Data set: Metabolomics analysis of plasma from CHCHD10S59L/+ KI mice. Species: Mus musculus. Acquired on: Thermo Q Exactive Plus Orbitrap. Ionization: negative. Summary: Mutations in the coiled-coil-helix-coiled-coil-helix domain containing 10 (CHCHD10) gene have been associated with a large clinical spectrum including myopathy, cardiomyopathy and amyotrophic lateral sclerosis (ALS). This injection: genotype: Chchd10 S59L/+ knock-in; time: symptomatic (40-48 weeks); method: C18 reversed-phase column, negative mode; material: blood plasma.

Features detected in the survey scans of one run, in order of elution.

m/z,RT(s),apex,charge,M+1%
403.282,649,2.7e5,1,19
309.132,649,2.0e5,-,-
413.267,649,1.6e5,-,-
313.166,649,4.3e5,-,-
323.040,650,4.2e5,-,-
118.926,650,3.1e5,-,-
389.032,650,8.9e5,1,19
343.026,650,2.3e5,-,-
214.087,650,4.1e5,1,22
188.951,650,4.0e5,-,-
256.939,650,2.3e5,-,-
457.020,650,2.0e5,-,-
190.948,651,2.6e5,-,-
256.192,651,5.6e5,-,-
417.214,651,2.3e5,-,-
494.217,652,1.6e5,-,-
285.182,652,2.8e5,1,19
267.122,652,2.5e5,-,-
146.960,652,5.4e5,-,-
331.177,652,1.6e5,-,-
273.135,653,1.8e5,-,-
121.064,653,5.2e5,-,-
259.155,653,2.3e5,-,-
180.102,654,5.1e5,1,16
395.256,654,2.4e5,-,-
209.118,654,1.8e5,-,-
201.149,654,7.9e5,1,13
303.182,654,1.9e5,-,-
118.926,655,3.7e5,-,-
266.152,655,7.3e5,-,-
193.087,655,6.1e5,-,-
255.124,655,2.4e5,-,-
469.202,655,4.8e5,1,30
190.928,655,5.2e5,-,-
183.139,655,3.6e5,-,-
118.926,655,3.5e5,-,-
370.224,655,2.7e5,1,24
317.099,655,1.7e5,-,-
249.111,656,6.4e5,1,12
79.956,656,3.3e5,-,-
373.227,656,1.9e5,-,-
243.124,656,1.7e5,-,-
337.250,656,1.6e5,-,-
539.280,656,6.3e5,1,30
540.367,656,4.3e5,1,37
359.151,656,2.9e5,-,-
313.120,656,2.3e5,1,22
243.135,656,2.6e5,-,-
379.110,656,4.9e5,-,-
319.153,656,3.1e5,-,-
447.098,656,2.0e5,-,-
373.093,656,1.9e5,-,-
349.003,657,6.2e5,-,-
343.061,657,3.8e5,-,-
333.105,657,2.4e5,-,-
145.050,657,6.6e5,-,-
213.113,657,5.9e5,1,15
177.092,657,3.9e5,-,-
241.108,657,2.6e5,-,-
195.102,657,2.4e5,-,-
626.312,657,2.1e5,-,-
109.985,657,9.1e5,-,-
264.158,657,8.5e5,-,-
372.135,657,6.9e5,1,17
446.139,657,5.7e5,-,-
342.102,657,5.4e5,1,22
228.160,657,4.6e5,-,-
467.147,657,4.2e5,1,24
440.122,657,3.3e5,-,-
498.356,657,3.2e5,1,33
696.391,657,3.0e5,-,-
507.342,657,2.8e5,-,-
508.110,657,2.8e5,-,-
534.176,657,2.5e5,1,30
508.301,657,2.1e5,-,-
278.153,657,1.8e5,-,-
575.330,657,1.7e5,-,-
332.146,657,1.7e5,-,-
441.298,657,1.6e5,-,-
466.189,658,6.2e5,1,22
79.956,658,4.7e5,-,-
300.135,658,3.9e5,-,-
326.129,658,3.2e5,-,-
61.987,658,3.0e5,-,-
229.017,658,3.0e5,-,-
225.149,658,2.6e5,-,-
514.126,658,2.3e5,-,-
302.132,658,1.7e5,-,-
144.922,658,9.4e5,-,-
226.145,658,4.3e5,-,-
371.105,658,2.2e5,-,-
449.276,658,2.1e5,-,-
287.151,658,7.7e5,1,20
309.133,658,2.4e5,-,-
340.941,658,2.3e5,-,-
354.957,658,1.7e5,-,-
493.023,658,1.8e5,-,-
508.341,658,1.6e5,-,-
425.035,659,7.0e5,1,21
79.956,659,5.2e5,-,-
472.973,659,2.9e5,-,-
594.306,659,1.8e5,-,-
207.051,659,4.3e5,-,-
271.007,659,2.8e5,-,-
338.001,659,1.9e5,-,-
370.233,659,1.6e5,-,-
258.982,659,3.5e5,-,-
330.981,659,8.6e5,1,15
250.076,659,2.3e5,-,-
352.213,659,1.6e5,-,-
202.022,660,6.9e5,-,-
242.140,660,4.2e5,-,-
267.144,660,3.1e5,-,-
466.956,660,2.6e5,-,-
437.217,660,2.0e5,-,-
270.014,660,6.3e5,-,-
301.120,660,1.9e5,-,-
404.986,661,6.5e5,1,16
398.969,661,5.3e5,-,-
244.156,661,2.0e5,-,-
257.176,661,3.7e5,-,-
303.172,661,3.0e5,-,-
146.938,661,3.5e5,-,-
118.926,661,3.3e5,-,-
634.301,661,2.5e5,1,38
191.107,661,2.1e5,-,-
373.188,661,1.7e5,-,-
325.145,661,1.6e5,-,-
253.145,662,1.0e6,1,15
209.154,662,4.4e5,1,20
304.214,662,3.3e5,-,-
321.132,662,2.0e5,-,-
400.246,662,1.9e5,-,-
395.256,663,7.5e5,1,29
323.148,663,7.2e5,1,14
272.187,663,4.0e5,1,17
251.127,663,3.4e5,-,-
392.206,663,3.6e5,1,24
294.102,663,2.1e5,-,-
146.960,663,5.4e5,-,-
262.145,663,3.2e5,1,17
209.118,663,2.4e5,-,-
119.034,663,4.1e5,-,-
628.348,664,3.6e5,1,35
323.187,664,2.6e5,-,-
261.026,664,2.3e5,-,-
146.960,665,5.5e5,-,-
290.029,665,1.6e5,-,-
369.229,665,7.2e5,-,-
210.150,665,2.9e5,1,20
299.187,665,2.1e5,-,-
367.224,666,1.1e6,1,20
399.203,666,1.1e6,1,21
612.316,666,5.1e5,-,-
431.229,666,5.3e5,-,-
255.160,666,2.7e5,-,-
309.208,667,1.8e5,-,-
327.172,667,1.8e5,1,33
636.317,667,1.8e5,1,41
309.171,667,2.7e5,1,22
592.290,667,1.8e5,-,-
495.218,668,2.2e5,1,39
225.113,668,4.5e5,1,10
363.266,668,1.7e5,-,-
285.171,668,2.8e5,-,-
427.282,668,2.4e5,-,-
173.118,668,9.0e5,1,11
191.107,668,3.6e5,1,17
327.182,668,3.4e5,-,-
398.225,668,1.9e5,-,-
367.261,668,1.9e5,-,-
118.926,669,3.5e5,-,-
313.098,669,3.4e5,-,-
357.204,669,2.2e5,-,-
381.085,669,1.7e5,-,-
319.114,669,7.9e5,1,21
345.229,669,3.1e5,1,21
287.187,669,2.2e5,-,-
387.102,670,3.0e5,1,19
395.206,670,2.6e5,-,-
214.145,670,6.7e5,1,13
323.148,670,6.0e5,1,15
554.382,670,4.1e5,1,38
640.328,670,2.3e5,1,51
391.136,670,1.9e5,-,-
327.229,670,1.8e5,-,-
397.221,670,1.0e6,-,-
608.302,670,3.4e5,-,-
239.129,671,1.7e5,-,-
280.062,671,8.5e5,1,16
465.209,671,3.2e5,-,-
512.371,671,3.0e5,-,-
270.208,671,1.9e5,-,-
199.043,672,8.7e5,1,12
258.171,672,2.7e5,-,-
253.145,672,3.5e5,-,-
255.122,673,3.3e5,-,-
342.229,673,2.9e5,-,-
351.266,673,2.4e5,1,28
483.218,673,6.3e5,1,34
